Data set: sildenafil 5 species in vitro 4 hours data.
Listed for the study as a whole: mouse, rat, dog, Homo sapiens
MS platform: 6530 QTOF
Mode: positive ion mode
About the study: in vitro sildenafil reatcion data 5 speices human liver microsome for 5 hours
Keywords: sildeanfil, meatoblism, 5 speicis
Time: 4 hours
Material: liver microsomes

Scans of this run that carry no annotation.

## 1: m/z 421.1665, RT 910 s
    135.0235 [15]
    136.0637 [25]
    174.0549 [29]
    225.0706 [14]
    227.1068 [14]
    240.0969 [39]
    253.0723 [32]
    255.1287 [76]
    256.1135 [43]
    283.1176 [39]
    284.1123 [14]
    285.1348 [25]
    299.1135 [100]
    301.7935 [14]

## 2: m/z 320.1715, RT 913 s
    100.0483 [100]
    115.0323 [11]
    116.9219 [8]
    122.9396 [11]
    127.0387 [8]
    132.8948 [8]
    145.0942 [11]
    152.8976 [14]
    168.9036 [7]
    172.9321 [14]
    180.8883 [13]
    196.9613 [40]
    200.9282 [22]
    202.9079 [16]

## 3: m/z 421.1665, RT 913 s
    136.0607 [12]
    164.0876 [26]
    166.1008 [17]
    189.0902 [13]
    198.0881 [21]
    227.1073 [18]
    255.1244 [92]
    256.1228 [31]
    283.1145 [45]
    284.1179 [19]
    285.1386 [43]
    299.1147 [100]
    300.1039 [14]
    329.7462 [16]

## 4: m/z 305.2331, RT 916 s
    102.0544 [39]
    109.0976 [26]
    112.9899 [30]
    113.9589 [31]
    119.0866 [25]
    133.0905 [23]
    145.0969 [36]
    154.0773 [100]
    156.0098 [30]
    157.0231 [32]
    161.0588 [65]
    202.9234 [24]
    217.0496 [23]
    244.8836 [14]

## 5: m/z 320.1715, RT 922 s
    100.0455 [100]
    101.0525 [31]
    120.9891 [41]
    122.1087 [14]
    122.9509 [19]
    125.0571 [11]
    138.9959 [16]
    140.9747 [16]
    171.0659 [11]
    184.8924 [27]
    188.8973 [23]
    198.8801 [13]
    202.9087 [35]
    213.8823 [27]

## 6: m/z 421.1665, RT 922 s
    136.0515 [11]
    166.1003 [60]
    167.0993 [26]
    187.0569 [9]
    199.0899 [27]
    226.0944 [24]
    240.0918 [8]
    241.0677 [12]
    255.1252 [77]
    256.1282 [21]
    283.1198 [52]
    285.1298 [14]
    299.1168 [100]
    300.1114 [27]

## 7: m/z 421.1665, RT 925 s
    166.0982 [23]
    176.0820 [13]
    225.0775 [12]
    226.0926 [17]
    237.0717 [14]
    239.0861 [11]
    240.0961 [18]
    255.1231 [43]
    256.1201 [18]
    283.1199 [35]
    285.1359 [7]
    286.1343 [7]
    299.1161 [100]
    300.1220 [19]

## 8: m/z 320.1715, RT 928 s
    100.0487 [37]
    111.0804 [25]
    118.0860 [14]
    125.0579 [86]
    136.0406 [55]
    140.9595 [100]
    144.9089 [20]
    145.0981 [37]
    154.0732 [42]
    179.2053 [15]
    202.9066 [52]
    214.8576 [17]
    237.0538 [49]
    246.8879 [26]

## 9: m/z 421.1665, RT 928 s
    108.0410 [8]
    166.0994 [24]
    167.0953 [8]
    186.0629 [9]
    198.0542 [7]
    226.0874 [15]
    241.0815 [7]
    255.1245 [26]
    256.1264 [25]
    283.1213 [38]
    284.0836 [7]
    285.1308 [14]
    299.1153 [100]
    300.1172 [12]

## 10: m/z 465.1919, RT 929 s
    149.0586 [12]
    198.8365 [15]
    203.9218 [27]
    213.0797 [13]
    256.1232 [20]
    282.1034 [34]
    283.1222 [88]
    284.1239 [40]
    303.7890 [16]
    311.1485 [32]
    312.1555 [100]
    313.1620 [24]
    331.0964 [12]
    389.0996 [12]

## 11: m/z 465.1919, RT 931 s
    110.0652 [16]
    133.1012 [10]
    213.1001 [10]
    256.0980 [19]
    283.1201 [100]
    285.1269 [9]
    288.8050 [8]
    294.1301 [16]
    298.1349 [15]
    299.1054 [20]
    311.1624 [20]
    312.1596 [44]
    313.1620 [20]
    331.0869 [9]

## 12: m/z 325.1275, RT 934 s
    114.9341 [46]
    121.0579 [25]
    124.1130 [45]
    128.9373 [83]
    134.9597 [33]
    148.0134 [100]
    174.9798 [13]
    176.8858 [56]
    202.9147 [23]
    204.9051 [9]
    222.9230 [23]
    244.8700 [33]
    259.1526 [18]
    262.8853 [10]

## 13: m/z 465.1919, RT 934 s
    140.0689 [58]
    238.0686 [16]
    255.1020 [44]
    256.1034 [28]
    265.1033 [29]
    269.1393 [27]
    283.1230 [100]
    285.1087 [26]
    288.7938 [16]
    293.1515 [16]
    299.1530 [45]
    311.1489 [22]
    312.1629 [76]
    313.1596 [36]

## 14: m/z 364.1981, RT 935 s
    100.0498 [30]
    124.8961 [23]
    136.0644 [37]
    136.9298 [17]
    163.0537 [14]
    171.0759 [19]
    178.1257 [15]
    191.8754 [12]
    202.9003 [34]
    214.8543 [15]
    220.9250 [34]
    232.8636 [100]
    234.9605 [15]
    238.9415 [13]

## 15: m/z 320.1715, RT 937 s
    100.0476 [100]
    100.0822 [18]
    140.9149 [22]
    140.9496 [24]
    146.8411 [16]
    149.0215 [22]
    151.0833 [8]
    155.9062 [13]
    184.8958 [9]
    188.9195 [24]
    203.7572 [10]
    204.9195 [10]
    204.9500 [7]
    220.9199 [7]

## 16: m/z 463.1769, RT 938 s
    133.1046 [17]
    136.0731 [31]
    248.9202 [29]
    255.0870 [17]
    255.1251 [16]
    269.1031 [100]
    270.1183 [28]
    283.1232 [13]
    284.1237 [16]
    285.0895 [29]
    298.1456 [56]
    311.1515 [20]
    312.1712 [32]
    351.0829 [22]

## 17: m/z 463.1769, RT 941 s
    133.9848 [23]
    142.0322 [13]
    149.0942 [15]
    152.0807 [19]
    158.0730 [15]
    166.0937 [14]
    242.1025 [24]
    269.1031 [100]
    270.1094 [20]
    276.8816 [15]
    283.1256 [19]
    298.1407 [31]
    319.0684 [12]
    345.1483 [16]

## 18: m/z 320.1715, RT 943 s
    100.0487 [100]
    101.0418 [30]
    105.0684 [44]
    106.0284 [22]
    111.0328 [22]
    111.8988 [11]
    125.0589 [21]
    142.9381 [18]
    142.9568 [14]
    150.9579 [36]
    164.8300 [36]
    179.0876 [21]
    184.9016 [24]
    202.9016 [30]

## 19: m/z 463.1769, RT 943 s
    124.0764 [54]
    136.0617 [56]
    145.8990 [76]
    148.0527 [46]
    157.0377 [51]
    213.0968 [49]
    269.1064 [82]
    282.1183 [42]
    283.1196 [89]
    285.0930 [50]
    298.1393 [100]
    299.1334 [54]
    312.1593 [84]
    320.8077 [62]

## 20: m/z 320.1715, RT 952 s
    100.0473 [100]
    101.0708 [14]
    102.0642 [44]
    112.9603 [46]
    125.0575 [31]
    127.8995 [17]
    129.1733 [15]
    140.9126 [22]
    147.0873 [15]
    159.9060 [22]
    174.8617 [19]
    202.9035 [44]
    202.9423 [17]
    256.8658 [22]

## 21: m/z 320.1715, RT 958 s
    100.0479 [100]
    122.9472 [13]
    125.0523 [15]
    126.0721 [13]
    139.0027 [5]
    145.0943 [5]
    159.0841 [9]
    183.9120 [3]
    198.9236 [12]
    202.9135 [16]
    220.9180 [39]
    261.8952 [7]

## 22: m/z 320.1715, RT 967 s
    100.0459 [100]
    100.9685 [32]
    101.0543 [35]
    122.9984 [25]
    126.9474 [12]
    137.0598 [67]
    137.0952 [25]
    152.9050 [21]
    158.0363 [44]
    159.1119 [15]
    172.8648 [25]
    198.9483 [56]
    202.9066 [36]
    221.2278 [12]

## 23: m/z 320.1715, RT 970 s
    100.0458 [100]
    122.9626 [26]
    140.9637 [20]
    141.0745 [18]
    149.0999 [8]
    159.8935 [52]
    174.1176 [12]
    179.0602 [22]
    185.0325 [18]
    191.8997 [8]
    202.9009 [42]
    202.9740 [21]
    204.0462 [10]
    214.8556 [12]

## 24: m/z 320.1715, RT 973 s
    100.0474 [100]
    108.9325 [40]
    112.9690 [22]
    125.0512 [51]
    135.0454 [35]
    139.0038 [49]
    140.9151 [34]
    142.0573 [26]
    158.9301 [20]
    184.8961 [78]
    192.9402 [19]
    198.9262 [18]
    202.9060 [25]
    220.9153 [35]

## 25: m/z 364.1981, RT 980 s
    100.0483 [100]
    108.0450 [71]
    152.8999 [94]
    176.8889 [24]
    182.9326 [60]
    190.0508 [37]
    190.9240 [21]
    201.1212 [14]
    214.8560 [26]
    230.1281 [19]
    238.8679 [17]
    244.8535 [32]
    245.9109 [12]
    290.1516 [18]

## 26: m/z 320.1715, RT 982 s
    100.0457 [100]
    101.0561 [7]
    122.9576 [8]
    140.9671 [8]
    145.0554 [21]
    146.9275 [66]
    153.1992 [8]
    161.8913 [14]
    163.1167 [11]
    172.8616 [21]
    174.9548 [9]
    202.8999 [83]
    220.9306 [16]
    287.0698 [5]

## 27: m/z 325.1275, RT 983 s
    105.0651 [48]
    126.8802 [17]
    127.8770 [29]
    140.0830 [59]
    164.8305 [13]
    172.9369 [68]
    177.9533 [100]
    181.8648 [8]
    202.9071 [43]
    202.9505 [7]
    209.8716 [25]
    220.9180 [21]
    232.8707 [24]
    233.2121 [6]

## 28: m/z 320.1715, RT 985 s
    100.0474 [33]
    100.9328 [17]
    125.0555 [10]
    125.0798 [10]
    139.0917 [20]
    144.9203 [19]
    202.1756 [10]
    202.9113 [100]
    203.9942 [6]
    204.1359 [19]
    220.8642 [9]
    220.9148 [14]
    255.8246 [25]
    274.8368 [10]

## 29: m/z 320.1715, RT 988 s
    100.0443 [100]
    101.0529 [15]
    115.0800 [34]
    127.0743 [19]
    144.9224 [27]
    158.8329 [36]
    184.9000 [95]
    187.0582 [28]
    202.9119 [65]
    215.8609 [21]
    220.9164 [32]
    220.9855 [12]
    221.0589 [46]
    225.0545 [39]

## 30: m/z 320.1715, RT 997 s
    100.0468 [100]
    100.1339 [12]
    102.0626 [19]
    110.0687 [29]
    125.0678 [13]
    128.8877 [23]
    140.0724 [35]
    143.0430 [21]
    176.9575 [21]
    181.9410 [44]
    183.9079 [10]
    202.9108 [45]
    220.1281 [28]
    242.8786 [33]

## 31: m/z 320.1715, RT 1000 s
    100.0479 [100]
    100.9233 [6]
    103.9561 [20]
    113.0657 [15]
    121.0588 [19]
    126.0619 [18]
    127.0867 [12]
    136.9256 [24]
    144.9258 [28]
    148.8420 [12]
    168.9028 [11]
    183.2191 [6]
    202.9082 [11]
    234.2054 [6]

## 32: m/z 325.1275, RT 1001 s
    100.0533 [7]
    127.8787 [26]
    127.9206 [8]
    147.9052 [29]
    151.0654 [6]
    162.9342 [33]
    183.0839 [6]
    184.8938 [13]
    184.9296 [5]
    202.9072 [100]
    204.9397 [13]
    222.9177 [25]
    224.8445 [5]
    238.8937 [5]

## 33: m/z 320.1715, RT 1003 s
    100.0485 [100]
    101.0470 [85]
    102.0547 [9]
    112.8974 [19]
    114.9464 [23]
    117.1563 [6]
    158.9239 [24]
    172.9216 [19]
    187.1213 [18]
    190.9752 [8]
    202.9059 [15]
    217.0883 [16]
    220.9220 [17]
    223.9937 [27]

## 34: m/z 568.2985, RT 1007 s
    100.0434 [32]
    100.1026 [14]
    106.0799 [23]
    137.0579 [13]
    179.1048 [61]
    211.0947 [23]
    211.1263 [17]
    349.1119 [11]
    371.1952 [13]
    376.8060 [99]
    376.9362 [18]
    388.8599 [23]
    448.9794 [100]
    472.9883 [15]

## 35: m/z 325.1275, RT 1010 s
    109.0255 [56]
    109.0723 [12]
    137.8916 [8]
    137.9455 [6]
    146.9303 [45]
    160.1151 [12]
    160.8867 [38]
    204.8776 [100]
    214.8623 [18]
    217.0586 [7]
    220.9159 [58]
    220.9720 [7]
    248.8914 [16]
    289.0419 [6]

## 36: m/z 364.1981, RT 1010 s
    100.0497 [100]
    119.8995 [5]
    125.0187 [17]
    142.0947 [8]
    176.8786 [16]
    186.0967 [6]
    206.8903 [6]
    214.8788 [6]
    216.2491 [5]
    222.2759 [5]
    263.8860 [34]
    263.9567 [7]
    274.8339 [10]
    309.1237 [8]

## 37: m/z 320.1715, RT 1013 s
    100.0470 [100]
    101.0461 [13]
    109.0991 [23]
    111.0133 [9]
    118.0824 [15]
    119.0519 [7]
    125.0574 [9]
    156.8780 [11]
    163.8870 [8]
    186.9147 [23]
    202.9088 [35]
    205.0233 [28]
    205.0974 [6]
    224.8732 [22]

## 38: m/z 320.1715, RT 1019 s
    100.0472 [100]
    101.0519 [3]
    111.8478 [4]
    125.0607 [21]
    140.9574 [20]
    160.9503 [13]
    181.0487 [3]
    181.1957 [3]
    184.8910 [9]
    188.9206 [11]
    195.1205 [8]
    202.9094 [6]
    287.8803 [4]

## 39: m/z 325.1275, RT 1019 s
    113.9587 [15]
    120.9487 [16]
    120.9882 [6]
    122.0592 [38]
    123.0810 [72]
    145.0797 [7]
    160.9100 [48]
    178.8941 [14]
    184.8870 [13]
    202.9113 [100]
    204.9127 [26]
    262.8818 [23]
    278.0128 [19]
    283.1123 [36]

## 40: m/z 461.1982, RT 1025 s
    166.0975 [8]
    254.0813 [12]
    255.1252 [11]
    256.1160 [3]
    278.1117 [3]
    282.1123 [7]
    283.1206 [100]
    284.1235 [26]
    285.1309 [7]
    299.1161 [16]
    311.1493 [21]
    312.1586 [12]
    313.1639 [7]
    314.1647 [4]

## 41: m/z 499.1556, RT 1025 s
    139.1647 [14]
    166.0380 [16]
    228.0724 [35]
    274.8047 [100]
    278.1263 [83]
    288.2252 [13]
    310.8298 [34]
    316.1466 [59]
    318.0244 [16]
    320.1388 [49]
    372.7080 [13]
    373.8362 [13]
    381.7661 [64]
    441.1696 [94]

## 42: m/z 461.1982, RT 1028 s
    166.0970 [8]
    227.0906 [4]
    254.0807 [10]
    255.1214 [11]
    256.1013 [4]
    282.1098 [11]
    283.1201 [100]
    284.1241 [26]
    285.1301 [8]
    299.1163 [14]
    300.1189 [4]
    311.1515 [20]
    312.1592 [16]
    313.1624 [6]

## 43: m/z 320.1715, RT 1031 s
    100.0493 [100]
    101.0520 [12]
    123.0278 [4]
    129.9453 [9]
    148.8348 [7]
    151.0016 [18]
    158.9026 [16]
    184.9030 [5]
    187.0035 [7]
    198.9283 [10]
    202.9074 [14]
    214.8768 [10]
    215.0099 [4]
    216.1231 [12]

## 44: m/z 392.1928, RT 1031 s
    100.0485 [100]
    112.8531 [5]
    115.0039 [18]
    122.0569 [39]
    140.9122 [10]
    161.0526 [11]
    173.0932 [18]
    186.8657 [14]
    194.1084 [6]
    210.0844 [27]
    232.8524 [19]
    261.0033 [20]
    292.8479 [6]
    366.6889 [7]

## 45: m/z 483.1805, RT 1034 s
    123.0478 [45]
    123.1255 [17]
    169.1127 [33]
    190.9219 [14]
    255.1650 [44]
    255.8983 [17]
    304.7973 [42]
    305.0900 [100]
    327.8898 [42]
    334.1380 [43]
    335.1483 [50]
    340.3435 [10]
    356.8228 [11]
    398.7578 [87]

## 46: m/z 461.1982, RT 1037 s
    166.0974 [4]
    212.0688 [3]
    254.0811 [11]
    255.1218 [12]
    256.0993 [3]
    282.1084 [6]
    283.1201 [100]
    284.1245 [21]
    285.1299 [7]
    299.1145 [15]
    311.1517 [14]
    312.1576 [12]
    313.1634 [4]
    377.1241 [4]

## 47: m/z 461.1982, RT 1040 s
    121.0248 [3]
    166.0954 [6]
    239.0928 [3]
    254.0848 [13]
    255.1249 [16]
    282.1099 [6]
    283.1199 [100]
    284.1241 [28]
    285.1312 [5]
    299.1152 [13]
    300.1161 [5]
    311.1523 [18]
    312.1571 [14]
    313.1630 [7]

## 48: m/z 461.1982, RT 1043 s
    166.0958 [5]
    254.0817 [16]
    255.1242 [8]
    256.1248 [5]
    269.1377 [7]
    282.1075 [8]
    283.1209 [100]
    284.1221 [24]
    285.1255 [4]
    299.1162 [20]
    311.1517 [20]
    312.1595 [15]
    377.1304 [6]
    461.2035 [4]

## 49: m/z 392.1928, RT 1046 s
    100.0488 [100]
    100.9912 [9]
    110.9758 [7]
    119.0461 [38]
    122.0529 [23]
    136.9349 [7]
    152.9060 [4]
    156.0941 [18]
    169.0239 [5]
    175.9103 [5]
    196.0190 [5]
    225.9942 [22]
    262.8681 [8]
    279.1454 [4]

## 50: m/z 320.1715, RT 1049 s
    100.0465 [100]
    118.9080 [12]
    123.0594 [46]
    126.0572 [13]
    130.9291 [28]
    133.0938 [21]
    142.9241 [47]
    156.8812 [10]
    168.0895 [22]
    172.9348 [44]
    184.9016 [9]
    196.1030 [16]
    202.9397 [11]
    256.8259 [32]

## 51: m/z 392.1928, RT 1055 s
    100.0455 [100]
    101.0526 [35]
    108.0405 [13]
    115.0506 [10]
    128.0649 [21]
    136.0583 [14]
    181.0715 [48]
    230.8773 [18]
    242.8416 [16]
    280.9006 [12]
    286.7746 [14]
    324.8853 [31]
    338.1325 [12]
    340.8494 [15]

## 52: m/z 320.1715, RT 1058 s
    100.0480 [100]
    100.1227 [4]
    101.0558 [10]
    105.0526 [5]
    108.0830 [28]
    126.9723 [5]
    136.0445 [3]
    153.0471 [11]
    159.9120 [7]
    179.8585 [5]
    184.9016 [6]
    200.9192 [11]
    202.8431 [17]
    202.9131 [25]

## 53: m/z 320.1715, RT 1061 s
    100.0483 [95]
    100.1007 [19]
    105.0313 [21]
    118.9187 [12]
    136.0845 [32]
    136.9374 [17]
    143.0462 [9]
    156.9559 [24]
    158.9189 [26]
    174.8725 [19]
    184.8902 [21]
    202.9160 [100]
    238.1241 [19]
    253.8407 [24]

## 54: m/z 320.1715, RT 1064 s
    100.0479 [100]
    100.9283 [4]
    101.0613 [10]
    109.0683 [4]
    111.0479 [11]
    120.9519 [6]
    146.0949 [14]
    181.0435 [10]
    182.1038 [4]
    184.8933 [9]
    196.9367 [17]
    202.9043 [28]
    240.8843 [4]
    306.3635 [3]

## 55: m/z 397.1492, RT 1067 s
    115.0443 [38]
    131.8814 [28]
    136.0621 [100]
    163.9124 [9]
    173.0910 [19]
    188.9442 [7]
    207.0573 [22]
    210.0355 [7]
    235.0518 [10]
    239.9832 [8]
    248.9062 [10]
    253.1017 [14]
    260.0749 [20]
    260.8503 [11]

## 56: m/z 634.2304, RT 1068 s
    121.0514 [25]
    142.8278 [98]
    142.9725 [18]
    159.1184 [23]
    206.0898 [27]
    259.2007 [18]
    283.1201 [100]
    311.1496 [100]
    313.1675 [36]
    377.1272 [29]
    379.1098 [27]
    392.1431 [25]
    540.2090 [19]
    598.2111 [18]

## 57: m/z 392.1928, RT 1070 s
    100.0489 [100]
    102.0520 [33]
    102.9791 [23]
    140.0633 [17]
    150.0550 [29]
    157.1005 [33]
    172.9550 [13]
    173.0963 [22]
    188.0922 [23]
    214.8665 [14]
    218.9650 [17]
    247.9120 [12]
    258.9023 [18]
    274.8456 [17]

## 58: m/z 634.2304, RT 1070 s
    163.0494 [17]
    166.0970 [42]
    246.0833 [15]
    278.1178 [13]
    280.0993 [27]
    283.1098 [48]
    294.1323 [19]
    311.1518 [100]
    312.1516 [58]
    313.1591 [35]
    377.1270 [56]
    393.1357 [12]
    499.1884 [15]
    598.2018 [25]

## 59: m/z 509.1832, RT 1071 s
    139.0802 [8]
    162.0519 [9]
    227.0921 [12]
    261.1260 [7]
    283.1208 [100]
    284.1210 [15]
    284.2760 [7]
    303.8575 [7]
    311.1463 [26]
    312.1640 [10]
    313.1506 [8]
    427.0634 [8]
    429.7302 [7]
    491.1710 [12]

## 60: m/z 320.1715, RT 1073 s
    100.0488 [100]
    104.9555 [18]
    109.0243 [21]
    111.0819 [18]
    142.8774 [18]
    143.0708 [7]
    153.8445 [8]
    155.0785 [25]
    161.0954 [19]
    163.0328 [27]
    202.9094 [37]
    202.9832 [6]
    220.9181 [11]
    256.8373 [9]

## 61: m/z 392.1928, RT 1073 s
    100.0475 [100]
    101.0001 [7]
    122.9944 [16]
    124.0370 [7]
    148.0488 [8]
    167.0667 [45]
    167.1306 [8]
    198.8766 [37]
    199.1215 [23]
    213.8448 [30]
    268.7615 [5]
    279.9839 [17]
    286.0962 [29]
    310.1958 [12]

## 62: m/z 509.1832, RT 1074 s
    145.0216 [6]
    219.1221 [10]
    251.0827 [10]
    255.1189 [19]
    283.1205 [100]
    284.1245 [21]
    293.1440 [7]
    299.1134 [26]
    311.1477 [33]
    312.1481 [10]
    313.3117 [6]
    372.7520 [10]
    393.1300 [13]
    394.1259 [7]

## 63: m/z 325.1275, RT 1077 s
    109.0285 [100]
    111.0416 [14]
    112.8748 [24]
    116.9574 [52]
    140.9456 [14]
    149.9099 [9]
    149.9413 [7]
    151.1978 [7]
    175.0709 [18]
    194.8816 [24]
    200.9199 [22]
    202.9091 [15]
    205.7826 [7]
    220.9029 [32]

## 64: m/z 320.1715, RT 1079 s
    100.0147 [8]
    100.0475 [100]
    100.0931 [8]
    101.0599 [41]
    101.0865 [12]
    120.0812 [17]
    123.0804 [19]
    161.0708 [9]
    163.9393 [10]
    184.8977 [5]
    198.9422 [22]
    202.9123 [63]
    224.1060 [5]
    242.8743 [5]

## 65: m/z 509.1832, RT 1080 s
    214.0889 [6]
    254.0857 [8]
    255.1217 [8]
    282.1181 [10]
    283.1201 [100]
    284.1214 [24]
    285.1342 [10]
    296.1231 [11]
    299.1141 [12]
    309.8111 [6]
    311.1528 [40]
    312.1438 [16]
    365.0948 [15]
    393.1157 [9]

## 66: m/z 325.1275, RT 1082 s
    107.0180 [24]
    116.9380 [9]
    127.0337 [100]
    134.0238 [11]
    134.9071 [22]
    162.9012 [24]
    170.1057 [20]
    173.1167 [10]
    198.9033 [9]
    202.9120 [27]
    214.8586 [18]
    220.9303 [10]
    248.1391 [13]
    258.8850 [12]

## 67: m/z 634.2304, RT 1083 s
    123.0571 [60]
    167.1063 [43]
    176.0530 [25]
    206.0952 [73]
    207.0867 [44]
    282.9167 [30]
    283.1171 [57]
    311.1507 [78]
    312.1512 [25]
    356.0464 [62]
    377.1359 [100]
    393.1362 [52]
    445.1397 [27]
    598.2068 [39]

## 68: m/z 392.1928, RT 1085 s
    100.0440 [27]
    108.0506 [33]
    123.0797 [11]
    131.0875 [42]
    157.8707 [100]
    199.9796 [47]
    208.9652 [57]
    209.0055 [10]
    214.0305 [24]
    214.8630 [36]
    220.8839 [30]
    228.8834 [50]
    232.8672 [55]
    249.8419 [16]

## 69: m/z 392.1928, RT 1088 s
    100.0445 [100]
    102.0555 [43]
    134.8887 [18]
    136.0548 [11]
    162.9021 [18]
    179.0286 [42]
    209.9184 [14]
    232.8791 [16]
    262.8784 [73]
    262.9990 [14]
    271.1445 [26]
    271.8048 [34]
    345.7070 [10]
    376.2611 [37]

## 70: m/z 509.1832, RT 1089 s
    113.0655 [5]
    172.0498 [10]
    254.0782 [13]
    255.1282 [4]
    256.1188 [8]
    257.1389 [7]
    283.1188 [100]
    284.1225 [21]
    285.1206 [6]
    299.1239 [19]
    311.1469 [38]
    312.1555 [8]
    365.0924 [4]
    393.1181 [17]

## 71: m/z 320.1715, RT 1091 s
    100.0506 [100]
    101.0486 [18]
    103.9539 [60]
    105.0861 [9]
    123.0794 [48]
    125.0574 [33]
    127.0517 [36]
    130.9902 [21]
    140.9508 [11]
    156.8744 [10]
    156.9478 [15]
    180.9252 [13]
    200.9334 [16]
    238.9587 [9]

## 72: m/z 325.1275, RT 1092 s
    141.9452 [7]
    162.9001 [6]
    164.8749 [12]
    200.9202 [56]
    202.9112 [100]
    204.9201 [12]
    209.8521 [25]
    209.9258 [6]
    212.0126 [10]
    221.1052 [9]
    222.9492 [10]
    271.7409 [35]
    286.7943 [15]
    310.1910 [15]

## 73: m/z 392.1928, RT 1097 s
    100.0127 [8]
    100.0461 [100]
    128.0576 [23]
    136.0563 [12]
    141.0234 [42]
    179.0749 [9]
    200.8900 [8]
    201.0630 [15]
    230.8727 [28]
    232.8674 [10]
    250.9449 [7]
    258.8502 [36]
    262.8821 [27]
    273.7747 [8]

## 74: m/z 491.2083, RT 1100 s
    100.0981 [25]
    101.0695 [11]
    254.0791 [10]
    282.1114 [10]
    283.1199 [24]
    284.1311 [22]
    311.1509 [26]
    312.1573 [100]
    313.1598 [29]
    331.0783 [9]
    377.1295 [21]
    404.1404 [50]
    405.1384 [16]
    406.1370 [9]

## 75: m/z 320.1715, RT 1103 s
    100.0485 [100]
    100.1026 [4]
    113.9471 [16]
    130.9878 [8]
    171.0549 [31]
    171.0957 [6]
    172.8880 [9]
    184.8354 [4]
    202.9101 [22]
    220.9124 [7]
    220.9720 [4]
    223.1470 [4]
    254.0305 [4]
    285.0759 [5]

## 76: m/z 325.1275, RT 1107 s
    111.9675 [12]
    122.9608 [44]
    133.0979 [49]
    136.8737 [51]
    155.0826 [71]
    176.8898 [27]
    180.8619 [57]
    180.9138 [22]
    202.9106 [69]
    220.8716 [23]
    228.8698 [19]
    229.0109 [11]
    234.8675 [13]
    236.0625 [100]

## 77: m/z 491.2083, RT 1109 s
    100.0947 [18]
    282.1113 [5]
    283.1191 [48]
    284.1252 [13]
    297.1334 [7]
    311.1507 [38]
    312.1584 [100]
    313.1617 [24]
    325.1694 [5]
    326.1713 [7]
    331.0864 [9]
    377.1282 [19]
    404.1404 [49]
    405.1399 [11]

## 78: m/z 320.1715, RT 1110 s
    100.0487 [100]
    101.0483 [20]
    118.9113 [30]
    125.0626 [12]
    126.0590 [16]
    127.0554 [11]
    127.0864 [7]
    146.9142 [21]
    183.0679 [11]
    190.0806 [14]
    202.9358 [10]
    220.9175 [21]
    256.0933 [16]
    260.8587 [9]

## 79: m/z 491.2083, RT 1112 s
    100.0948 [17]
    282.1132 [5]
    283.1191 [42]
    284.1236 [15]
    285.1273 [5]
    297.1359 [5]
    299.1155 [5]
    311.1507 [36]
    312.1584 [100]
    313.1598 [20]
    326.1788 [6]
    377.1288 [17]
    404.1383 [43]
    405.1427 [9]

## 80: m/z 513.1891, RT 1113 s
    100.0543 [7]
    123.0551 [34]
    136.0621 [8]
    148.0775 [9]
    190.1191 [6]
    319.1104 [26]
    320.1263 [10]
    333.1298 [14]
    334.1410 [100]
    335.1447 [43]
    336.1377 [6]
    384.1082 [10]
    388.1703 [6]
    392.1600 [6]

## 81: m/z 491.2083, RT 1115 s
    100.0968 [21]
    283.1197 [43]
    284.1239 [17]
    297.1368 [9]
    311.1508 [36]
    312.1584 [100]
    313.1598 [24]
    325.1625 [6]
    331.0891 [5]
    377.1285 [22]
    378.1306 [6]
    404.1380 [51]
    405.1406 [13]
    406.1417 [5]

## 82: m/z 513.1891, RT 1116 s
    100.0454 [17]
    117.0498 [10]
    123.0521 [29]
    257.1437 [9]
    283.1132 [9]
    319.1182 [93]
    320.1163 [32]
    333.1322 [40]
    334.1406 [100]
    335.1436 [66]
    336.1494 [28]
    348.1594 [18]
    392.1729 [54]
    455.1695 [10]

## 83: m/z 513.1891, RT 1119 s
    123.0493 [10]
    138.0743 [4]
    319.1186 [37]
    319.7255 [4]
    320.1234 [30]
    333.1396 [8]
    334.1394 [100]
    335.1484 [33]
    336.1637 [4]
    348.1563 [7]
    361.1429 [6]
    392.1632 [6]
    393.1606 [7]
    468.1635 [4]

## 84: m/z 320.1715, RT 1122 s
    100.0472 [100]
    100.1169 [5]
    101.0623 [13]
    126.9531 [5]
    151.0797 [21]
    182.9043 [33]
    184.8995 [7]
    197.8558 [6]
    198.8772 [13]
    198.9564 [5]
    202.9014 [20]
    209.8701 [15]
    258.8701 [10]
    310.0485 [25]

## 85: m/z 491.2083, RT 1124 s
    100.0958 [25]
    255.1229 [6]
    282.1118 [7]
    283.1190 [48]
    284.1248 [18]
    297.1389 [8]
    311.1496 [34]
    312.1576 [100]
    313.1613 [23]
    326.1746 [6]
    331.0863 [5]
    377.1266 [18]
    404.1389 [49]
    405.1432 [14]

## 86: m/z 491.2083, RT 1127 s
    100.0953 [26]
    282.1147 [6]
    283.1197 [47]
    284.1269 [12]
    297.1324 [8]
    311.1507 [38]
    312.1579 [100]
    313.1609 [19]
    325.1645 [6]
    326.1741 [8]
    377.1277 [20]
    378.1295 [5]
    404.1382 [51]
    405.1411 [13]

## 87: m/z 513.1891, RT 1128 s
    100.0442 [5]
    123.0504 [4]
    305.0961 [13]
    319.1181 [37]
    327.0997 [6]
    333.1302 [10]
    334.1421 [100]
    335.1446 [32]
    336.1506 [8]
    348.1573 [8]
    376.1708 [4]
    383.1162 [9]
    392.1624 [14]
    442.1560 [5]

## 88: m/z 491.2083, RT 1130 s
    100.0957 [21]
    282.1078 [6]
    283.1187 [48]
    284.1243 [18]
    285.1292 [6]
    297.1333 [8]
    311.1503 [33]
    312.1571 [100]
    313.1631 [21]
    326.1757 [9]
    331.0870 [6]
    377.1280 [15]
    404.1373 [46]
    405.1381 [14]

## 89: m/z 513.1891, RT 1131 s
    100.0396 [4]
    123.0531 [12]
    126.0113 [4]
    319.1150 [41]
    320.1204 [15]
    334.1383 [100]
    335.1463 [40]
    335.3039 [4]
    349.0882 [4]
    392.1696 [13]
    400.1043 [8]
    400.7895 [3]
    426.1233 [4]
    442.1609 [6]

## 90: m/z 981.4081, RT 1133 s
    404.1352 [6]
    491.2086 [100]
    492.2114 [28]
    493.2033 [12]

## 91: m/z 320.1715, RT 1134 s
    100.0480 [100]
    100.0828 [13]
    105.0317 [25]
    114.9288 [12]
    118.9082 [11]
    131.9149 [14]
    158.8949 [23]
    165.9122 [25]
    176.9265 [22]
    180.9107 [17]
    197.9387 [16]
    202.9163 [11]
    215.8667 [16]
    229.1582 [27]
